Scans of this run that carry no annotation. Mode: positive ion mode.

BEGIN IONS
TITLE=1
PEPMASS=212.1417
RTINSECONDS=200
110.070 100
126.101 62
129.101 39
210.129 18
169.108 17
190.132 16
111.072 15
212.144 12
202.811 10
199.118 9
124.086 7
196.133 7
176.118 6
183.149 6
169.791 6
183.118 6
201.124 6
125.069 5
112.075 5
166.061 5
127.087 4
111.091 4
END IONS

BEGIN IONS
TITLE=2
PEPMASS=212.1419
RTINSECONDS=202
110.070 100
126.101 77
129.101 29
210.130 18
212.144 17
169.108 13
176.118 12
111.073 12
169.789 10
190.132 10
202.811 10
196.132 9
155.092 9
183.118 9
199.119 8
166.061 7
125.070 7
127.104 6
164.114 6
124.085 6
123.055 5
197.136 5
END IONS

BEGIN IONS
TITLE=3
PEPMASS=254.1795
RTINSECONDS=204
110.070 100
130.063 18
126.100 16
123.053 11
127.085 11
129.101 10
139.086 10
95.085 9
181.108 9
101.105 8
157.095 8
155.091 7
169.109 7
161.109 7
124.087 7
140.082 6
152.081 6
124.111 6
171.123 6
231.125 6
123.090 5
131.068 5
END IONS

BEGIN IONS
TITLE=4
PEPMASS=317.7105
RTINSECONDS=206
317.711 100
129.101 26
303.713 24
110.070 20
291.156 16
254.179 13
268.177 10
126.101 9
304.215 8
190.132 8
295.200 6
309.199 6
286.166 6
308.706 6
169.108 4
231.124 4
244.165 4
204.130 3
155.093 3
292.159 3
210.130 3
199.117 3
END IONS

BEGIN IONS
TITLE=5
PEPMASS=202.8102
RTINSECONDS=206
110.070 100
124.966 87
128.951 59
135.944 59
126.101 54
117.933 54
201.186 43
103.073 41
138.064 29
120.079 28
114.969 27
176.971 27
130.086 24
181.096 23
158.959 21
128.988 20
109.075 19
202.812 18
160.963 18
140.044 17
134.988 16
160.042 15
END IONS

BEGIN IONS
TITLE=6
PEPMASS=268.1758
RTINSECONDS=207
212.143 100
252.231 40
110.069 39
129.101 30
202.812 29
254.181 24
231.123 21
126.102 21
120.079 19
230.192 17
169.789 14
144.078 13
190.132 12
235.208 11
164.113 10
210.127 10
268.176 9
212.813 8
122.067 8
195.122 8
231.192 8
265.107 7
END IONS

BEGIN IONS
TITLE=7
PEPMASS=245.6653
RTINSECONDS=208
181.098 100
120.080 71
154.073 43
98.059 23
130.051 22
121.082 22
182.085 20
217.135 19
130.062 19
155.078 15
230.193 15
117.057 15
149.080 15
172.111 14
126.052 12
197.129 12
125.070 11
132.101 11
175.120 10
228.102 10
216.038 9
110.071 9
END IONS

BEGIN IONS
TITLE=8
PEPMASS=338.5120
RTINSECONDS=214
244.165 100
110.070 70
129.101 37
147.111 32
324.700 31
240.125 26
226.127 23
298.155 21
274.152 19
130.086 19
104.052 18
245.166 17
266.161 17
285.179 16
226.156 15
120.081 15
313.188 14
245.147 12
250.131 11
217.133 11
198.107 11
312.151 11
END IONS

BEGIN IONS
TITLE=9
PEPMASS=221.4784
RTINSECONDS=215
110.070 100
126.102 19
95.057 10
139.074 9
119.048 9
165.053 9
185.104 8
107.049 8
112.084 8
103.053 7
155.094 7
98.059 7
134.089 7
96.060 6
191.131 6
135.042 6
151.087 6
129.101 6
111.073 5
127.100 5
115.084 5
122.070 5
END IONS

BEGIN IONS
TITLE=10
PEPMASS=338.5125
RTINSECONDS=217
244.165 100
110.070 58
147.112 36
240.126 31
129.101 29
226.128 28
312.152 22
226.155 17
217.133 16
130.085 14
274.153 14
266.162 12
245.148 12
104.051 12
245.128 11
298.155 11
245.166 10
320.166 8
322.845 8
120.079 8
184.109 8
102.054 7
END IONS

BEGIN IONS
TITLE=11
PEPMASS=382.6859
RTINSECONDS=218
244.165 100
167.081 40
196.060 36
259.074 35
341.682 34
217.133 28
195.076 25
323.202 22
277.085 20
147.112 19
129.101 17
185.091 15
102.053 15
382.686 14
245.168 13
213.087 13
178.050 11
342.184 11
245.129 10
130.085 10
373.681 9
110.070 8
END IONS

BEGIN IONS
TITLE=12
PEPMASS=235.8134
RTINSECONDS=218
110.070 100
126.101 62
230.139 44
221.813 29
179.124 17
112.085 16
183.124 15
212.147 14
235.814 12
210.135 11
138.065 9
197.122 8
185.104 8
155.092 7
187.784 7
224.134 6
220.807 6
127.104 6
140.080 6
111.074 6
222.146 6
190.132 6
END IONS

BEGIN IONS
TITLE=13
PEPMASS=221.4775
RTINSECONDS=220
120.079 100
110.070 64
165.054 59
105.032 52
126.102 45
129.101 25
121.064 23
219.112 23
128.057 22
192.796 19
166.058 17
97.072 13
133.012 13
130.064 13
212.150 12
165.190 12
111.070 11
146.094 11
154.094 11
193.098 11
156.077 10
137.069 10
END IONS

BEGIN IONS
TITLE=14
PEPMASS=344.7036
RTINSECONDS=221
185.079 100
323.200 85
198.149 70
110.070 59
129.101 57
226.142 52
235.813 43
323.702 35
120.079 33
236.148 29
147.112 23
244.165 23
170.153 22
225.170 21
230.142 20
112.084 19
156.078 19
130.060 16
197.164 16
116.070 15
226.121 13
186.083 12
END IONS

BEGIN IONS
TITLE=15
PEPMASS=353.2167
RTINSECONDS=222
323.201 100
323.702 28
331.714 12
309.203 12
324.201 6
332.215 5
302.192 5
110.070 5
300.690 4
260.170 4
309.702 4
344.707 3
298.679 3
345.206 3
END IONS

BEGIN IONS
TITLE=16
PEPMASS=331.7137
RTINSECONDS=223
105.068 100
129.100 91
110.070 72
116.069 49
120.080 46
136.074 43
109.100 39
235.818 36
226.159 34
329.167 33
307.817 32
230.137 31
136.060 30
197.127 29
159.091 29
190.133 29
184.135 29
313.271 29
173.127 28
244.166 28
195.121 27
175.087 26
END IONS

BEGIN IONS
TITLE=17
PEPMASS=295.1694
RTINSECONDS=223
120.079 100
110.068 79
129.100 72
130.064 52
112.086 48
175.122 41
225.102 41
223.083 41
195.114 37
146.094 35
217.133 35
183.126 34
188.043 30
127.966 30
131.047 29
282.121 28
136.075 25
189.101 25
233.141 24
253.093 24
207.113 23
281.111 23
END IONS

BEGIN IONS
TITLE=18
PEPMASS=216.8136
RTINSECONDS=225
110.070 100
167.060 25
126.102 22
120.079 19
124.086 16
169.108 13
112.073 12
96.079 11
111.074 11
185.073 11
99.090 11
129.101 9
123.053 9
199.120 8
166.064 8
95.059 7
109.075 7
105.033 7
176.119 7
211.140 6
144.112 6
130.064 6
END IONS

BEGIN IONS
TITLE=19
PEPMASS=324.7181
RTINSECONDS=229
324.719 100
110.070 30
129.101 30
261.187 20
310.721 17
291.157 15
126.101 13
197.140 8
311.223 8
169.108 6
275.187 6
211.139 6
268.175 5
302.209 5
256.211 5
210.131 4
316.209 4
231.126 4
155.094 4
285.278 4
199.117 3
308.179 3
END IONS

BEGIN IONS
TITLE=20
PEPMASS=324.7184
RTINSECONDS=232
324.719 100
129.101 25
310.722 23
110.070 21
291.156 17
261.187 14
126.101 8
311.223 8
197.140 6
302.208 5
316.208 5
275.185 5
268.177 5
315.713 4
169.108 4
231.124 4
211.138 3
292.160 3
308.183 3
199.119 3
210.129 2
155.093 2
END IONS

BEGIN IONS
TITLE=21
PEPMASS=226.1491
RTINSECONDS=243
224.127 100
110.069 71
145.928 59
165.054 44
163.940 39
95.083 34
121.062 34
181.097 29
126.101 25
186.956 23
124.965 14
226.150 14
197.124 13
112.087 11
130.062 11
217.136 10
105.932 10
96.079 10
149.023 10
119.047 10
185.099 10
155.092 8
END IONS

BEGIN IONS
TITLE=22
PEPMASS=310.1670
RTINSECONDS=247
244.165 100
104.051 89
147.112 30
217.133 24
129.101 15
120.079 14
245.168 13
245.129 13
226.155 13
130.085 12
245.150 10
286.166 6
106.047 5
105.054 4
101.105 4
218.137 4
310.167 4
199.115 3
181.076 3
END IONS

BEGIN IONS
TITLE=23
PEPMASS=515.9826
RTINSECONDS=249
310.167 100
515.982 34
310.669 30
211.144 27
314.171 21
213.122 18
244.131 18
514.291 16
306.136 13
217.118 12
513.289 11
488.289 10
509.756 10
497.871 10
214.129 9
512.272 9
166.060 8
408.223 8
244.166 8
129.105 8
496.248 8
187.106 8
END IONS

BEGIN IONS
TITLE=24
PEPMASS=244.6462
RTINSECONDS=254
181.076 100
130.064 70
120.078 61
223.087 59
195.091 52
154.071 48
103.052 42
144.044 34
115.053 34
98.058 30
110.069 25
106.071 20
186.057 20
142.062 20
129.102 18
118.064 15
121.083 15
179.063 15
119.075 14
241.096 13
182.081 12
117.058 12
END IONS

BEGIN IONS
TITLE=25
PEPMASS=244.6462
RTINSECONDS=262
154.073 100
120.079 85
98.058 18
103.053 15
172.112 14
153.065 12
217.134 9
121.082 9
155.076 8
137.070 8
125.069 6
126.076 6
112.026 6
105.068 5
148.075 4
131.049 3
END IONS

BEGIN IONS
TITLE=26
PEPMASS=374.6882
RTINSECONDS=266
244.165 100
167.081 81
233.096 35
185.092 34
217.133 27
147.112 20
129.102 15
102.053 14
245.168 13
245.147 12
104.051 12
245.131 11
120.079 10
215.085 10
226.154 9
243.081 6
340.133 6
261.089 5
116.071 5
110.070 5
130.086 4
156.076 4
END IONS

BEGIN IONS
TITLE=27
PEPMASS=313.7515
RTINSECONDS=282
142.085 100
114.090 84
213.160 66
188.176 37
313.752 28
185.165 22
301.260 17
220.167 13
196.133 11
227.175 9
214.163 8
171.150 7
120.080 7
115.093 7
150.129 6
305.239 5
189.178 5
143.088 4
END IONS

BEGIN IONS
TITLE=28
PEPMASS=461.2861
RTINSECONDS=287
360.191 100
263.139 81
197.128 60
110.070 54
169.133 49
251.150 38
223.155 29
361.192 21
459.260 20
264.142 19
229.154 19
98.058 15
441.318 14
126.055 14
198.132 10
120.080 10
195.112 8
116.069 7
178.133 7
129.102 6
170.137 6
224.158 6
END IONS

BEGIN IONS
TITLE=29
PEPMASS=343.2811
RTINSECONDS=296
116.070 100
110.069 94
120.080 52
251.153 32
166.062 20
239.114 18
178.133 17
138.065 15
211.144 14
252.153 14
156.078 14
226.140 14
343.282 12
217.130 12
229.152 12
157.083 11
114.089 11
122.069 10
98.058 10
198.148 10
130.047 10
185.165 10
END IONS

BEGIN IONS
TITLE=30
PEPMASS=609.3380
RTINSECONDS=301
229.153 100
326.204 70
183.150 54
230.113 52
244.128 44
147.076 43
213.124 42
226.118 38
211.142 37
365.217 36
217.130 35
197.127 34
130.048 33
248.121 31
555.318 29
337.223 29
116.068 27
200.137 26
213.087 26
252.135 26
195.112 24
101.068 24
END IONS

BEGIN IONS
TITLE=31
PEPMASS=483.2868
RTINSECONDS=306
215.139 100
211.144 11
216.142 10
474.283 9
316.186 8
183.149 8
483.287 6
417.739 6
308.196 5
474.781 4
376.221 4
421.281 4
415.742 3
367.215 3
END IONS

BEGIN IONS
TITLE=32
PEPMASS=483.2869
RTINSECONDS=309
215.139 100
211.143 13
474.281 11
216.142 10
316.187 9
183.149 8
417.740 8
483.287 6
474.783 5
308.197 5
367.216 4
409.244 4
376.220 3
418.242 3
END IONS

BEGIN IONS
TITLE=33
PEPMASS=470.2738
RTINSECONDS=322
229.154 100
470.276 35
230.158 13
404.726 11
342.203 10
245.127 8
217.134 7
405.229 6
155.080 5
390.732 5
116.069 4
356.202 4
183.149 3
END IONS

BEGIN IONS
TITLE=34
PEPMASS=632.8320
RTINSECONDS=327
244.129 100
609.340 24
245.131 20
365.217 16
337.222 13
147.075 11
229.156 9
532.285 9
360.194 8
230.114 7
376.184 7
628.347 6
610.337 6
215.139 6
217.133 6
530.294 5
357.214 5
227.103 4
632.830 4
326.209 4
630.371 4
532.785 4
END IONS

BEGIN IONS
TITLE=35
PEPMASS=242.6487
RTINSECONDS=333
120.079 100
154.073 89
153.066 36
121.085 34
130.064 32
110.070 28
127.084 27
98.058 25
131.070 25
139.035 20
196.076 20
201.185 19
121.026 19
122.094 18
184.037 17
218.136 17
125.069 16
150.130 16
174.052 15
181.075 15
195.061 15
200.091 15
END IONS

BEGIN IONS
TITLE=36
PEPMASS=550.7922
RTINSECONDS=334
230.113 100
365.218 14
235.144 14
337.223 12
231.116 10
263.139 8
136.074 8
213.087 6
245.128 6
419.726 5
217.134 5
360.191 4
183.149 4
133.059 3
399.202 3
550.792 3
366.222 3
252.134 3
END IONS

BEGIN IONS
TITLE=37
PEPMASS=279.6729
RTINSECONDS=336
201.044 100
111.113 73
149.121 68
185.075 60
231.055 51
247.099 49
137.129 47
175.116 46
130.064 45
261.000 44
95.062 43
134.064 43
103.074 42
172.040 42
155.141 40
176.002 39
261.120 39
97.100 38
136.004 38
170.152 38
148.077 36
149.026 36
END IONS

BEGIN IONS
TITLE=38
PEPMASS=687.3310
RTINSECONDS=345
685.366 100
229.155 26
213.124 25
587.815 25
588.318 23
360.191 14
215.138 11
588.822 9
244.128 8
230.112 6
527.286 5
116.068 5
326.207 4
572.282 4
211.145 4
634.362 3
214.127 3
110.070 3
633.853 3
END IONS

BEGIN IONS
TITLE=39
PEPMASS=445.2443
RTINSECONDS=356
229.154 100
235.144 95
136.074 93
383.229 82
399.202 42
263.138 40
245.128 37
217.133 32
286.176 25
155.080 20
384.232 18
236.147 14
230.158 11
314.179 11
360.192 9
400.205 8
137.077 8
120.079 6
264.142 5
302.150 5
127.085 5
246.131 5
END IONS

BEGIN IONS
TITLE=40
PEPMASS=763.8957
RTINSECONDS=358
244.129 100
230.113 16
360.191 15
245.131 13
326.206 8
229.155 6
274.093 6
147.075 5
365.218 5
656.323 4
428.216 4
361.194 4
507.256 4
337.222 4
763.899 3
116.068 3
263.141 3
538.362 3
594.325 3
215.139 3
217.133 3
END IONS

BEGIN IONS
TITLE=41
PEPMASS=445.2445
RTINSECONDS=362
235.144 100
229.154 99
136.074 98
383.229 97
399.203 44
263.139 44
245.128 39
286.176 27
217.134 27
155.080 22
384.230 16
236.147 16
314.179 12
400.205 12
137.077 11
230.158 11
360.192 11
264.143 8
127.085 7
337.222 6
445.246 5
120.079 5
END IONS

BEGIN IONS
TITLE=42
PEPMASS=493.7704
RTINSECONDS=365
116.069 100
235.144 26
229.155 20
337.223 18
263.139 18
365.217 16
136.074 14
399.203 12
383.228 10
199.145 7
183.148 7
379.699 7
171.149 6
480.280 6
245.129 6
155.080 6
362.705 5
117.073 5
217.133 5
422.243 5
252.134 5
380.199 4
END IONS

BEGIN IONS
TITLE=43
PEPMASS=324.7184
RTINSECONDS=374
110.069 100
129.101 74
126.100 73
291.157 51
210.103 50
261.186 41
137.069 36
178.134 26
151.083 24
285.279 24
169.134 23
147.073 23
123.053 21
179.117 21
319.211 21
179.082 20
124.087 20
169.108 19
239.185 19
266.165 19
105.070 18
183.152 18
END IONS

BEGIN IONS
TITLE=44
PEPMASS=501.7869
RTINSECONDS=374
229.155 100
383.228 70
116.068 57
185.165 42
213.158 29
245.129 23
501.786 22
230.158 20
136.074 20
399.203 19
183.147 19
263.139 19
217.134 16
155.080 16
235.141 16
400.203 16
186.169 14
147.075 14
133.085 13
130.065 12
376.221 11
287.177 11
END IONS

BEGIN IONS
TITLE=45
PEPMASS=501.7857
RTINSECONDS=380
229.154 100
383.228 63
136.074 39
213.159 32
185.164 32
245.128 19
116.069 18
230.158 17
286.175 13
217.132 12
501.789 11
399.202 11
120.079 10
337.221 10
171.150 9
376.222 9
155.082 9
183.148 9
384.231 8
395.710 7
244.129 7
374.172 7
END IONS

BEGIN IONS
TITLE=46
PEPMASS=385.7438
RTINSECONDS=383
120.079 100
199.144 56
171.149 44
188.143 22
217.134 20
298.213 17
132.101 17
277.154 17
197.127 17
195.113 15
126.054 14
169.133 14
184.139 12
296.196 11
342.181 11
132.080 10
167.118 9
245.130 9
121.084 8
279.171 8
98.058 8
324.192 8
END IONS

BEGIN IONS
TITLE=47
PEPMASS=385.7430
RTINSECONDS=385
120.079 100
199.144 58
171.149 52
132.100 31
169.133 19
298.212 17
342.180 16
188.142 15
217.134 13
296.198 13
197.129 12
132.079 12
184.138 12
121.083 11
126.054 10
167.120 9
229.153 8
277.156 8
195.113 8
245.127 7
314.188 7
302.162 7
END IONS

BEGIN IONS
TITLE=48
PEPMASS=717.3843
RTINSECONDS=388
245.113 100
583.323 36
508.277 36
607.345 35
409.209 31
344.181 16
584.327 14
608.347 13
381.210 11
509.279 11
246.116 10
455.267 8
169.134 8
342.181 7
310.139 7
410.209 6
480.281 6
227.104 5
296.197 5
244.129 4
116.069 4
230.112 4
END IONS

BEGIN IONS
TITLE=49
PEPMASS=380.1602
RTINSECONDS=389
130.064 100
116.068 79
232.267 56
186.123 33
120.080 32
267.137 31
284.110 30
255.114 29
229.158 27
203.150 23
171.112 23
183.141 21
193.003 20
160.113 20
172.109 20
130.046 19
128.132 18
130.986 18
160.066 18
110.072 17
190.109 17
228.110 16
END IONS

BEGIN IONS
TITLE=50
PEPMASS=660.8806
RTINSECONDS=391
344.183 100
227.103 21
116.069 20
229.153 19
296.198 19
345.184 15
395.265 14
376.185 13
287.176 11
233.128 10
197.129 10
583.326 9
261.121 9
472.239 8
199.106 8
244.131 7
120.079 7
326.205 7
607.382 7
660.880 6
230.113 6
247.129 6
END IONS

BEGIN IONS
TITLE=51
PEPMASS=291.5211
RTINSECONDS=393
110.070 100
126.101 59
282.190 48
249.167 25
258.834 15
256.168 14
216.144 13
190.132 12
239.155 11
157.063 11
127.104 9
288.187 8
244.139 8
242.198 7
204.130 7
225.812 7
155.093 6
253.156 6
258.171 5
225.171 5
144.112 5
END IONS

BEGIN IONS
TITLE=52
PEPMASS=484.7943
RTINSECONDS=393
297.187 100
345.713 86
132.100 64
297.688 44
346.215 37
397.244 36
473.277 34
279.168 17
298.177 16
342.178 15
120.079 15
484.794 15
376.224 12
419.249 12
229.155 10
245.128 10
474.282 9
116.069 9
331.714 8
296.197 8
398.246 8
478.303 6
END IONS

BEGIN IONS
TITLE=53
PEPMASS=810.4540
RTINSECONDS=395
360.191 100
244.129 37
263.139 27
361.196 13
440.252 8
229.154 8
200.139 7
638.351 6
791.447 6
326.205 6
792.454 6
197.128 5
215.139 5
342.217 5
467.272 5
245.133 5
622.387 4
230.112 4
264.140 4
391.271 4
383.233 4
548.318 4
END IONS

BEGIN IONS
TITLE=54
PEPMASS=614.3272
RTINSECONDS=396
261.135 100
211.144 65
289.130 51
183.150 27
344.181 26
326.210 25
116.069 25
386.181 22
262.139 14
120.080 14
327.212 13
229.152 13
583.324 13
213.160 13
245.113 10
227.103 9
312.230 8
212.149 8
227.117 8
427.270 8
136.076 8
394.191 7
END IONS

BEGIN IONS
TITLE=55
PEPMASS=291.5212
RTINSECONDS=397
110.069 100
126.101 34
256.167 31
105.032 23
231.123 15
105.065 14
144.045 13
157.063 12
208.145 12
106.035 11
117.066 11
116.071 10
132.044 10
176.120 10
144.079 9
133.064 9
190.132 9
245.139 9
95.058 8
109.098 8
237.151 8
119.073 8
END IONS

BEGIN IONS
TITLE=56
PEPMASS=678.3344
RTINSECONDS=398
325.141 100
211.144 67
353.136 58
326.207 58
183.148 43
229.154 24
116.069 23
240.051 17
258.061 15
563.272 15
326.144 14
184.152 12
678.337 12
327.211 10
354.138 10
450.188 9
244.132 8
215.139 7
212.145 6
230.113 6
564.276 5
337.224 5
END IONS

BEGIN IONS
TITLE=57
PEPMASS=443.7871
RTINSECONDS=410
443.787 100
308.161 32
441.294 10
225.124 10
137.022 7
157.064 6
309.162 5
435.268 3
157.083 3
208.098 3
435.772 3
422.761 3
291.131 3
251.105 2
177.115 2
229.155 2
158.070 2
220.059 2
109.074 2
251.139 2
126.104 2
226.125 2
END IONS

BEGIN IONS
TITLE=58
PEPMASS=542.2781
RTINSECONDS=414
136.075 100
213.088 64
183.150 54
120.079 54
337.224 50
217.135 42
437.211 38
284.163 35
187.108 31
408.699 28
229.151 24
447.219 22
244.130 21
475.216 21
140.069 19
312.158 19
121.083 18
263.139 18
116.070 17
245.133 17
466.229 17
473.278 16
END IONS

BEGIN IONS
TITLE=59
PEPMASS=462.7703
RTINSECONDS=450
462.772 100
229.153 71
419.805 38
335.203 33
120.081 31
110.069 27
197.103 27
334.697 27
435.234 22
336.196 19
452.263 18
249.163 17
109.074 17
97.967 16
395.242 15
323.995 15
455.302 14
126.100 14
133.086 14
388.194 14
160.044 13
201.085 13
END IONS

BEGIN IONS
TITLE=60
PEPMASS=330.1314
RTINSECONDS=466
244.094 100
330.131 73
270.075 47
298.132 23
222.071 22
196.864 16
184.167 15
141.115 15
213.158 15
288.083 15
281.098 14
107.959 14
121.097 14
137.095 14
173.043 14
105.067 13
128.062 13
117.073 13
135.054 13
166.058 13
114.090 12
187.868 12
END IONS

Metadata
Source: Photorhabdus
Mass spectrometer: impact
Preparation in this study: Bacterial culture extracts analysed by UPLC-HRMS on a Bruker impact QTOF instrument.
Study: Xenorhabdus Photorhabdus GoetheUni
Tags: Xenorhabdus, Photorhabus
